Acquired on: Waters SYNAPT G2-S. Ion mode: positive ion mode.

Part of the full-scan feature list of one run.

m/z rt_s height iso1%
211.138 408 6.5e2 -
751.254 411 2.0e3 -
111.084 411 6.6e2 -
100.104 411 6.0e2 -
947.317 419 1.2e3 82
752.257 419 1.1e3 -
261.127 421 6.6e2 -
982.320 421 6.6e2 -
365.159 421 3.7e2 -
280.246 423 9.5e2 -
111.085 423 4.3e2 -
488.517 423 3.7e2 -
128.111 425 6.2e2 -
170.122 425 5.0e2 -
129.095 425 3.9e2 -
982.312 426 1.2e3 50
762.246 426 6.6e2 -
460.488 426 4.1e2 -
218.134 428 5.1e5 9
85.021 428 4.4e4 4
159.058 428 4.1e4 7
144.095 428 3.6e3 -
60.073 428 2.0e3 -
835.269 432 1.2e3 -
147.161 434 9.4e2 -
1056.336 434 8.4e2 -
183.107 434 7.9e2 -
217.102 434 4.7e2 -
321.130 436 4.1e2 -
240.226 438 7.4e2 -
362.306 438 3.7e2 -
751.254 439 2.2e3 -
179.028 439 3.9e2 -
199.189 439 3.7e2 -
516.550 445 6.5e2 -
158.158 445 3.8e2 -
761.251 451 6.0e2 -
246.228 453 6.2e2 -
335.340 453 5.3e2 -
165.095 453 3.6e2 -
